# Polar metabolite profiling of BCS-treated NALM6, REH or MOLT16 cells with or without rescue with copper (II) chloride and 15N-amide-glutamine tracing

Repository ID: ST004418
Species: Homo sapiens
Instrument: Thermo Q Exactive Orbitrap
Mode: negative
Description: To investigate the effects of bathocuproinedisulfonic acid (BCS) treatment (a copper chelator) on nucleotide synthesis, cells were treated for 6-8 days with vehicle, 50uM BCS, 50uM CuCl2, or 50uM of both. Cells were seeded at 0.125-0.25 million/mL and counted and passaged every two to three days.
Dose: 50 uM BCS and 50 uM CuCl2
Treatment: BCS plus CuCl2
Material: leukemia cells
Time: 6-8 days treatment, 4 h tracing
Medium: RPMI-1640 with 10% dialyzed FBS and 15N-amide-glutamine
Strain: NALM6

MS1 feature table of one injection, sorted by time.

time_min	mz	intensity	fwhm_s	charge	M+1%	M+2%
11.66	155.001	3.0e5	6	-	-	-
11.66	93.035	1.6e5	441	-	-	-
11.66	403.045	1.4e5	12	-	-	-
11.66	205.047	1.4e5	19	-	-	-
11.66	380.049	1.3e5	6	-	-	-
11.66	164.058	1.3e5	18	-	-	-
11.68	404.028	1.8e6	15	-	-	-
11.68	135.026	4.9e5	9	-	-	-
11.68	128.999	1.8e5	118	-	-	-
11.68	333.047	1.8e5	20	-	-	-
11.68	350.054	1.5e5	20	-	-	-
11.68	297.047	1.4e5	21	-	-	-
11.68	227.203	1.2e5	27	-	-	-
11.70	265.057	1.5e5	13	-	-	-
11.71	146.019	2.3e5	30	-	-	-
11.71	158.011	1.9e5	36	-	-	-
11.71	334.047	1.9e5	11	-	-	-
11.71	138.987	1.5e5	19	-	-	-
11.71	170.011	1.2e5	50	-	-	-
11.71	131.000	1.2e5	19	-	-	-
11.73	335.043	5.5e5	21	1	15	-
11.73	242.177	2.6e5	449	-	-	-
11.73	395.026	2.3e5	31	-	-	-
11.73	461.017	2.1e5	9	-	-	-
11.73	744.085	1.7e5	15	-	-	-
11.73	197.997	1.5e5	7	-	-	-
11.73	343.031	1.5e5	10	-	-	-
11.75	337.023	5.6e5	10	1	7	-
11.75	365.036	3.8e5	18	1	18	-
11.76	76.970	5.0e5	30	-	-	-
11.76	237.026	4.3e5	15	-	-	-
11.76	353.054	2.2e5	11	-	-	-
11.76	285.026	2.1e5	15	-	-	-
11.76	440.999	1.9e5	10	1	30	-
11.76	179.021	1.7e5	18	-	-	-
11.76	669.039	1.7e5	7	-	-	-
11.76	205.036	1.6e5	13	-	-	-
11.76	336.026	1.6e5	9	-	-	-
11.78	439.035	1.0e6	12	1	14	-
11.78	117.021	6.2e5	68	-	-	-
11.78	417.053	5.7e5	11	1	16	-
11.78	165.034	4.3e5	7	-	-	-
11.78	367.050	3.6e5	13	1	18	-
11.78	155.001	3.3e5	12	-	-	-
11.78	74.025	3.2e5	68	-	-	-
11.78	98.025	3.0e5	200	-	-	-
11.78	405.048	2.5e5	13	-	-	-
11.78	168.982	2.1e5	12	-	-	-
11.78	279.036	2.1e5	13	-	-	-
11.78	450.090	1.8e5	19	-	-	-
11.78	269.015	1.5e5	30	-	-	-
11.78	323.061	1.5e5	13	-	-	-
11.78	122.026	1.2e5	60	-	-	-
11.80	312.008	6.9e5	36	-	-	-
11.81	267.036	9.6e5	15	-	-	-
11.81	406.044	9.2e5	18	1	13	-
11.81	75.009	8.9e5	9	-	-	-
11.81	423.058	4.8e5	16	-	-	-
11.81	348.058	2.8e5	21	-	-	-
11.81	453.089	2.8e5	21	1	27	23
11.81	148.035	2.5e5	18	-	-	-
11.81	611.146	1.9e5	18	-	-	-
11.81	193.036	1.4e5	13	-	-	-
11.81	425.071	1.3e5	10	-	-	-
11.83	381.049	3.2e5	20	1	21	-
11.83	393.049	2.9e5	15	-	-	-
11.83	87.009	1.7e6	27	-	-	-
11.83	100.989	1.6e6	15	-	-	-
11.83	424.055	1.4e6	19	-	-	-
11.83	409.099	8.6e5	19	1	16	8
11.83	443.014	4.1e5	12	1	19	-
11.83	578.960	3.5e5	22	-	-	-
11.83	671.056	2.3e5	10	1	25	-
11.83	114.021	1.9e5	69	-	-	-
11.83	98.967	1.4e5	39	-	-	-
11.85	419.069	2.1e5	10	-	-	-
11.85	232.011	1.6e5	12	-	-	-
11.86	441.050	2.0e6	12	1	14	4
11.86	133.016	1.7e6	16	1	8	-
11.86	140.982	2.4e5	12	-	-	-
11.86	449.036	1.9e5	12	1	10	-
11.86	288.976	1.8e5	4	-	-	-
11.86	129.057	1.7e5	443	-	-	-
11.86	383.064	1.5e5	9	1	25	-
11.86	443.027	1.3e5	16	1	26	-
11.86	131.037	1.2e5	21	-	-	-
11.86	117.992	1.2e5	10	-	-	-
11.88	457.025	1.8e5	11	1	24	-
11.88	485.060	1.6e5	10	1	12	-
11.88	397.044	1.4e5	15	-	-	-
11.88	336.058	7.2e5	18	1	15	-
11.88	242.031	6.2e5	12	-	-	-
11.88	617.153	4.4e5	13	1	21	9
11.88	673.071	3.4e5	10	1	23	15
11.88	408.060	1.9e5	18	-	-	-
11.88	83.025	1.5e5	69	-	-	-
11.88	338.967	1.4e5	12	-	-	-
11.88	204.016	1.2e5	12	-	-	-
11.88	546.988	1.2e5	11	-	-	-
11.90	340.982	3.6e5	12	1	13	-
11.91	304.996	1.1e6	10	-	-	-
11.91	304.000	2.8e5	11	-	-	-
11.91	588.076	2.4e5	12	1	17	-
11.91	209.042	2.4e5	9	-	-	-
11.91	397.062	2.0e5	19	-	-	-
11.91	78.959	1.6e5	19	-	-	-
11.91	441.035	1.3e5	26	1	37	-
11.91	191.038	1.2e5	15	-	-	-
11.93	133.016	2.1e6	5	-	-	-
11.93	306.016	1.8e6	10	-	-	-
11.93	591.067	3.4e5	13	1	13	-
11.93	418.960	2.6e5	11	1	22	-
11.93	245.012	2.5e5	10	-	-	-
11.93	199.172	2.2e5	302	-	-	-
11.93	161.028	1.9e5	15	-	-	-
11.93	247.008	1.4e5	12	-	-	-
11.93	155.037	1.3e5	21	-	-	-
11.93	364.053	1.2e5	11	-	-	-
11.93	262.026	1.2e5	9	-	-	-
11.95	322.972	3.2e5	12	-	-	-
11.96	90.992	4.3e5	17	-	-	-
11.96	263.022	4.0e5	9	1	5	-
11.96	235.027	3.9e5	18	-	-	-
11.96	377.013	3.1e5	11	-	-	-
11.96	273.007	1.7e5	12	-	-	-
11.96	380.544	1.6e5	14	-	-	-
11.98	321.008	6.0e5	14	-	-	-
11.98	320.991	2.3e5	9	-	-	-
11.98	298.917	1.4e6	9	-	-	-
11.98	89.992	1.1e6	15	-	-	-
11.98	166.976	6.8e5	12	-	-	-
11.98	132.997	4.0e5	14	-	-	-
11.98	128.970	3.8e5	14	-	-	-
11.98	88.985	3.5e5	11	-	-	-
11.98	277.018	2.7e5	16	-	-	-
11.98	290.948	2.7e5	9	1	22	7
11.98	88.966	2.7e5	11	-	-	-
11.98	233.012	2.7e5	12	-	-	-
11.98	299.917	1.6e5	6	1	11	-
11.98	410.991	1.3e5	9	1	27	-
11.98	186.966	1.3e5	14	-	-	-
11.98	321.046	1.3e5	46	-	-	-
12.00	289.001	1.9e5	14	-	-	-
12.01	133.016	2.0e6	17	1	5	-
12.01	148.956	1.3e6	14	-	-	-
12.01	278.016	7.8e5	17	1	11	-
12.01	296.026	7.7e5	18	1	11	-
12.01	110.972	4.6e5	15	-	-	-
12.01	103.004	3.7e5	48	-	-	-
12.01	88.991	3.6e5	8	-	-	-
12.01	215.057	2.9e5	15	-	-	-
12.01	204.981	2.3e5	12	-	-	-
12.01	202.943	2.2e5	14	-	-	-
12.01	304.012	2.0e5	14	-	-	-
12.01	259.008	1.6e5	14	-	-	-
12.01	221.940	1.6e5	12	-	-	-
12.01	322.023	1.4e5	10	-	-	-
12.03	335.063	1.0e6	75	-	-	-
12.03	265.021	3.0e5	19	-	-	-
12.03	209.977	2.4e5	11	-	-	-
12.03	319.985	1.6e5	13	-	-	-
12.03	197.978	1.5e5	17	-	-	-
12.06	288.950	9.3e5	12	-	-	-
12.06	210.973	8.5e5	14	-	-	-
12.06	200.966	4.5e5	15	-	-	-
12.06	261.073	3.3e5	12	1	5	-
12.06	287.954	2.5e5	12	-	-	-
12.06	309.047	1.9e5	21	-	-	-
12.06	203.021	1.6e5	12	-	-	-
12.06	432.986	1.6e5	14	-	-	-
12.06	312.943	1.5e5	9	-	-	-
12.08	366.928	1.5e5	12	1	25	-
12.08	96.960	8.4e5	6	-	-	-
12.08	275.019	3.3e5	12	-	-	-
12.08	113.026	2.2e5	30	-	-	-
12.08	247.058	2.0e5	12	-	-	-
12.08	270.940	1.8e5	16	-	-	-
12.08	336.066	1.4e5	49	-	-	-
12.08	328.980	1.3e5	12	-	-	-
12.11	78.959	2.3e5	5	-	-	-
12.11	88.991	1.9e5	12	-	-	-
12.13	259.985	1.3e5	3	-	-	-
12.13	270.992	1.9e5	21	-	-	-
12.13	410.047	1.5e5	18	-	-	-
12.16	390.982	5.5e5	24	-	-	-
12.16	118.944	2.3e5	17	-	-	-
12.16	216.910	1.8e5	11	-	-	-
12.16	197.979	1.8e5	21	-	-	-
12.16	389.986	1.7e5	20	-	-	-
12.18	96.960	2.4e6	12	-	-	-
12.18	235.010	7.7e5	14	1	11	-
12.18	304.983	3.0e5	9	-	-	-
12.18	595.924	2.5e5	13	1	31	18
12.18	302.967	1.7e5	9	-	-	-
12.18	303.036	1.5e5	23	-	-	-
12.18	272.042	1.5e5	15	-	-	-
12.18	207.004	1.5e5	15	-	-	-
12.18	715.967	1.2e5	11	-	-	-
12.20	409.044	9.8e5	20	-	-	-
12.20	408.047	2.5e5	21	-	-	-
